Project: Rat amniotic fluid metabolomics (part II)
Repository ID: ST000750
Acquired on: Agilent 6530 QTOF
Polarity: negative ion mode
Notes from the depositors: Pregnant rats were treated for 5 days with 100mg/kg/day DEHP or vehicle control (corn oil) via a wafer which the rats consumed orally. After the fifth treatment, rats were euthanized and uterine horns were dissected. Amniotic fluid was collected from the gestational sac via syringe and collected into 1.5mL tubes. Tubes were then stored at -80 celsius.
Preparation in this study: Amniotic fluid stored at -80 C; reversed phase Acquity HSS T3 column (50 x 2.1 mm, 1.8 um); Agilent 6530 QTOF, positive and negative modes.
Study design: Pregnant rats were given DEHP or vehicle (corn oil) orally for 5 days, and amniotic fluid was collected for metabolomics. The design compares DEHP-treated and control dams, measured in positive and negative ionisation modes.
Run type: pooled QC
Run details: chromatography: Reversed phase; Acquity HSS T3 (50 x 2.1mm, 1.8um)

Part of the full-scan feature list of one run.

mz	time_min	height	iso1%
199.076	1.47	3.1e3	-
190.045	1.47	2.9e3	-
132.092	1.47	2.1e3	-
352.074	1.47	2.0e3	-
483.162	1.47	1.9e3	-
305.049	1.47	1.8e3	-
118.050	1.47	1.3e3	-
116.928	1.47	9.6e2	-
481.163	1.48	5.3e3	-
463.242	1.48	3.9e3	24
353.074	1.48	2.2e3	-
403.107	1.48	1.9e3	-
268.074	1.48	1.6e3	-
311.148	1.48	1.5e3	-
88.041	1.48	1.4e3	-
73.030	1.48	1.3e3	-
341.116	1.48	1.1e3	-
412.063	1.48	1.1e3	-
360.159	1.48	9.8e2	-
406.105	1.48	9.7e2	-
120.014	1.48	9.4e2	-
265.989	1.49	4.3e3	16
245.062	1.49	2.7e3	-
383.110	1.49	2.6e3	-
256.956	1.49	1.6e3	-
238.053	1.49	1.4e3	-
335.099	1.49	1.1e3	-
402.109	1.50	2.2e3	-
318.018	1.50	2.1e3	-
333.053	1.50	1.4e3	-
390.186	1.50	1.0e3	-
304.089	1.50	2.6e3	-
201.058	1.50	2.4e3	-
324.100	1.50	1.7e3	-
162.044	1.50	1.6e3	-
163.000	1.50	1.4e3	-
220.992	1.50	1.2e3	-
362.109	1.50	1.1e3	-
334.050	1.51	1.5e3	-
202.072	1.51	1.4e3	-
148.049	1.51	1.3e3	-
362.017	1.51	9.7e2	-
174.076	1.52	2.5e3	-
162.040	1.52	1.3e3	-
207.048	1.52	1.0e3	-
360.101	1.53	1.8e3	-
292.072	1.53	1.8e3	-
404.108	1.53	1.7e3	-
267.986	1.53	1.5e3	-
346.133	1.53	1.1e3	-
403.167	1.53	1.1e3	-
361.106	1.54	4.1e3	-
225.061	1.54	4.1e3	-
436.240	1.54	2.3e3	34
492.195	1.54	2.1e3	-
261.182	1.54	1.8e3	-
498.210	1.54	1.4e3	27
487.197	1.54	1.3e3	-
419.137	1.54	1.3e3	-
341.121	1.54	1.2e3	-
205.035	1.55	4.9e3	11
257.956	1.55	4.6e3	17
413.120	1.55	2.3e3	25
261.180	1.55	1.5e3	-
176.091	1.55	1.4e3	-
111.018	1.55	1.4e3	-
482.166	1.55	1.3e3	-
290.079	1.55	1.2e3	-
352.151	1.55	9.8e2	-
205.086	1.55	2.8e3	-
159.029	1.55	2.1e3	-
446.192	1.55	2.0e3	-
430.223	1.55	1.8e3	33
276.016	1.55	1.8e3	-
574.286	1.55	1.7e3	32
406.105	1.55	1.4e3	-
317.027	1.55	1.0e3	-
388.089	1.55	9.5e2	-
312.007	1.56	2.0e3	-
333.988	1.56	1.1e3	-
256.115	1.57	5.2e3	-
165.037	1.57	2.1e3	-
247.041	1.57	2.0e3	-
148.060	1.57	1.6e3	-
328.033	1.57	1.5e3	-
412.059	1.57	9.8e2	-
149.042	1.58	2.6e3	-
324.104	1.58	2.0e3	-
313.096	1.58	1.8e3	-
329.091	1.58	1.5e3	-
207.051	1.58	1.2e3	-
238.053	1.58	1.1e3	-
189.047	1.58	1.0e3	-
318.086	1.59	2.9e3	-
232.998	1.59	1.5e3	-
129.164	1.59	1.5e3	-
418.138	1.59	1.4e3	-
130.958	1.59	1.1e3	-
239.015	1.60	1.5e3	-
162.999	1.60	1.4e3	-
283.104	1.60	1.3e3	-
160.061	1.63	1.1e3	-
190.069	1.64	1.2e3	-
238.891	1.64	1.1e3	-
186.929	1.65	2.1e3	-
208.972	1.65	3.0e3	-
201.040	1.65	1.4e3	-
197.043	1.67	2.7e3	-
128.053	1.67	2.5e3	-
142.051	1.67	2.2e3	-
325.033	1.67	1.3e3	-
331.115	1.68	3.3e3	24
203.055	1.68	1.5e3	-
218.983	1.69	1.6e3	-
205.839	1.69	1.0e3	-
178.974	1.71	1.0e3	-
187.027	1.72	1.1e3	-
162.996	1.74	1.4e3	-
190.929	1.74	1.0e3	-
356.121	1.75	5.3e3	23
199.026	1.75	1.3e3	-
127.041	1.75	1.0e3	-
233.000	1.75	1.5e3	-
221.074	1.75	9.5e2	-
303.064	1.76	4.4e3	-
412.148	1.76	3.0e3	-
219.077	1.76	1.9e3	-
147.063	1.76	1.1e3	-
87.009	1.77	1.3e3	-
427.140	1.78	4.9e3	-
305.057	1.78	1.5e3	-
286.072	1.78	9.8e2	-
144.066	1.80	4.7e3	-
180.060	1.80	1.1e3	-
292.139	1.80	1.1e3	-
290.001	1.81	2.0e3	-
305.050	1.81	1.5e3	31
365.041	1.81	1.2e3	-
387.021	1.81	1.1e3	-
281.981	1.81	9.7e2	-
287.914	1.82	3.0e3	-
219.999	1.82	2.2e3	-
335.061	1.82	2.2e3	-
357.989	1.82	1.4e3	-
347.974	1.82	1.2e3	-
285.916	1.83	3.9e3	-
272.057	1.83	2.9e3	21
340.106	1.83	2.2e3	19
198.018	1.83	1.3e3	-
343.076	1.84	3.7e3	-
196.020	1.84	3.0e3	-
410.992	1.84	2.3e3	26
256.033	1.84	1.8e3	-
321.094	1.84	1.7e3	-
296.018	1.85	2.3e3	-
285.983	1.85	1.4e3	-
182.045	1.87	9.8e2	-
305.056	1.87	9.8e2	-
248.900	1.90	1.1e3	-
146.982	1.91	3.5e3	-
232.925	1.91	1.1e3	-
237.090	1.91	9.5e2	-
216.085	1.92	1.4e3	-
102.957	1.93	1.8e3	-
216.087	1.93	1.6e3	-
148.979	1.93	1.4e3	-
226.918	1.94	2.3e3	-
373.099	1.94	1.3e3	-
154.915	1.94	9.8e2	-
203.007	1.95	1.4e3	-
201.038	1.96	1.5e3	-
248.899	1.98	1.3e3	-
210.076	1.98	1.0e3	-
248.962	1.99	1.6e3	-
180.972	2.00	2.0e3	-
299.068	2.00	1.1e3	-
277.086	2.01	4.2e3	-
218.981	2.01	1.6e3	-
142.050	2.01	1.0e3	-
199.024	2.04	1.4e3	-
213.039	2.04	9.6e2	-
269.087	2.05	1.9e3	-
257.070	2.06	1.6e3	-
213.035	2.06	1.2e3	-
209.068	2.06	1.1e3	-
127.039	2.06	1.1e3	-
325.111	2.06	9.9e2	-
87.009	2.07	1.2e3	-
208.966	2.09	1.1e3	-
331.064	2.09	1.1e3	-
177.022	2.10	4.5e3	-
305.056	2.10	1.9e3	-
267.095	2.11	1.7e3	-
141.016	2.12	2.2e3	-
147.065	2.12	1.6e3	-
385.125	2.12	1.6e3	-
197.022	2.12	1.4e3	-
172.998	2.13	4.5e3	-
245.000	2.13	2.2e3	-
234.986	2.13	2.0e3	-
133.050	2.13	1.2e3	-
312.984	2.13	1.0e3	-
265.036	2.15	1.5e3	-
209.064	2.15	1.3e3	-
240.913	2.15	9.9e2	-
253.069	2.15	3.5e3	-
295.099	2.15	3.2e3	-
337.044	2.15	1.3e3	-
71.051	2.15	1.1e3	-
188.092	2.15	9.4e2	-
275.065	2.16	4.5e3	18
343.067	2.16	1.2e3	-
345.105	2.17	1.4e3	-
327.023	2.17	1.3e3	-
216.088	2.18	2.1e3	-
303.082	2.18	2.0e3	-
347.109	2.19	3.1e3	17
257.077	2.19	1.7e3	-
244.997	2.21	2.4e3	-
146.986	2.21	2.0e3	-
180.972	2.21	2.0e3	-
227.053	2.22	3.5e3	-
204.087	2.22	1.7e3	-
251.014	2.22	1.6e3	-
337.067	2.23	1.5e3	-
166.927	2.23	1.0e3	-
201.037	2.24	1.7e3	-
232.921	2.24	1.2e3	-
185.041	2.24	1.1e3	-
248.961	2.24	1.1e3	-
463.104	2.25	1.2e3	-
433.122	2.25	1.6e3	22
310.932	2.30	9.6e2	-
242.943	2.30	2.9e3	-
147.000	2.30	2.7e3	-
140.986	2.31	2.5e3	-
178.976	2.32	1.1e3	-
190.928	2.33	1.2e3	-
299.069	2.34	1.2e3	-
277.085	2.35	5.1e3	-
190.929	2.35	9.5e2	-
982.990	2.39	3.2e3	-
291.941	2.39	2.1e3	-
334.075	2.39	1.4e3	-
275.055	2.40	4.8e3	-
289.944	2.40	3.1e3	-
276.083	2.40	2.3e3	-
239.078	2.40	2.0e3	-
186.041	2.40	1.6e3	-
144.066	2.40	1.5e3	-
301.053	2.40	1.5e3	-
345.136	2.40	1.2e3	-
404.158	2.41	2.8e3	-
421.044	2.41	2.3e3	-
668.149	2.41	1.4e3	-
345.995	2.41	1.4e3	-
243.134	2.41	1.2e3	-
405.074	2.41	1.1e3	-
482.092	2.41	9.8e2	-
87.045	2.42	3.9e3	-
472.072	2.42	1.5e3	-
195.049	2.42	1.2e3	-
443.142	2.42	1.1e3	-
471.074	2.43	2.8e3	-
135.029	2.43	2.8e3	-
99.009	2.43	2.7e3	-
420.121	2.43	2.6e3	32
606.179	2.43	2.0e3	-
352.002	2.43	1.9e3	-
351.007	2.43	1.8e3	-
217.033	2.43	1.1e3	-
248.114	2.43	9.8e2	-
481.090	2.44	4.0e3	-
218.101	2.44	1.7e3	-
299.974	2.44	1.4e3	-
221.057	2.44	1.1e3	-
355.146	2.44	1.1e3	-
293.054	2.45	3.1e3	-
409.091	2.45	2.2e3	-
246.114	2.45	2.0e3	-
257.080	2.45	1.7e3	-
202.046	2.45	1.6e3	-
345.991	2.45	1.3e3	-
465.066	2.45	9.6e2	-
473.064	2.45	9.4e2	-
422.155	2.45	4.4e3	24
487.096	2.45	2.3e3	-
711.228	2.45	1.8e3	-
267.096	2.45	1.5e3	-
262.060	2.45	1.4e3	-
554.164	2.45	1.3e3	-
225.053	2.45	1.0e3	-
591.150	2.45	1.0e3	-
429.075	2.46	3.9e3	27
470.079	2.46	3.1e3	-
418.040	2.46	3.0e3	-
295.045	2.46	2.1e3	-
589.153	2.46	2.1e3	-
586.118	2.46	1.1e3	-
600.163	2.47	4.8e3	39
719.238	2.47	2.6e3	52
403.075	2.47	2.4e3	-
566.199	2.47	2.3e3	-
261.061	2.47	2.2e3	-
420.045	2.47	2.2e3	-
303.081	2.47	1.7e3	-
234.064	2.47	1.1e3	-
596.151	2.47	1.0e3	-
781.205	2.47	9.5e2	45
300.046	2.48	5.3e3	-
200.048	2.48	4.8e3	-
710.226	2.48	4.3e3	-
590.145	2.48	1.8e3	-
210.075	2.48	1.7e3	-
351.298	2.48	1.6e3	-
787.225	2.48	1.3e3	49
474.075	2.48	1.1e3	-
262.057	2.48	1.1e3	-
445.119	2.49	5.2e3	-
235.072	2.49	3.8e3	16
351.005	2.49	1.8e3	-
428.068	2.49	1.8e3	-
601.163	2.49	1.7e3	-
725.254	2.49	1.2e3	-
218.997	2.49	1.1e3	-
290.016	2.50	2.6e3	-
59.015	2.50	1.2e3	-
292.014	2.50	9.6e2	-
145.053	2.50	9.6e2	-
296.099	2.51	3.4e3	18
332.078	2.51	2.9e3	-
461.178	2.51	1.9e3	23
334.072	2.51	1.4e3	-
145.057	2.51	1.0e3	-
206.996	2.52	1.7e3	-
310.000	2.53	1.3e3	-
129.020	2.54	3.2e3	-
362.017	2.54	2.3e3	-
141.016	2.54	1.2e3	-
160.842	2.54	1.1e3	-
191.012	2.56	2.9e3	-
317.066	2.56	1.4e3	-
248.962	2.58	1.6e3	-
164.938	2.61	3.8e3	-
226.917	2.61	1.3e3	-
219.077	2.62	1.4e3	-
116.071	2.63	1.4e3	-
327.091	2.64	9.8e2	-
190.927	2.65	1.3e3	-
188.059	2.65	9.9e2	-
179.053	2.66	1.3e3	-
102.957	2.69	1.8e3	-
218.982	2.69	1.3e3	-
225.086	2.71	2.5e3	-
331.114	2.75	4.8e3	-
242.943	2.75	3.8e3	-
164.935	2.75	3.4e3	-
359.145	2.75	1.2e3	-
304.914	2.78	1.1e3	-
131.035	2.79	1.6e3	-
310.931	2.79	1.6e3	-
956.975	2.79	9.7e2	-
286.054	2.80	1.6e3	-
226.918	2.80	1.1e3	-
284.056	2.81	3.2e3	-
233.022	2.82	1.1e3	-
207.050	2.83	1.1e3	-
232.919	2.85	1.3e3	-
186.929	2.86	1.1e3	-
185.043	2.88	3.4e3	-
148.979	2.88	1.1e3	-
247.014	2.88	9.9e2	-
157.012	2.89	3.0e3	-
175.008	2.89	3.0e3	-
229.070	2.89	1.1e3	-
146.982	2.90	2.5e3	-
217.031	2.90	1.2e3	-
207.930	2.90	1.0e3	-
218.982	2.90	1.0e3	-
177.013	2.90	9.6e2	-
178.977	2.91	1.7e3	-
166.925	2.91	1.4e3	-
197.023	2.91	1.3e3	-
180.973	2.91	2.3e3	-
161.078	2.91	1.5e3	-
201.038	2.92	1.1e3	-
178.974	2.95	1.1e3	-
209.057	2.95	9.6e2	-
87.046	2.99	1.1e3	-
230.953	2.99	1.0e3	-
368.971	3.00	1.2e3	-
285.005	3.00	9.4e2	-
358.148	3.01	1.6e3	-
422.062	3.01	1.1e3	-
240.979	3.01	1.3e3	-
437.399	3.01	1.3e3	-
281.107	3.04	1.6e3	31
207.931	3.06	1.1e3	-
225.087	3.06	2.3e3	-
340.033	3.06	1.1e3	-
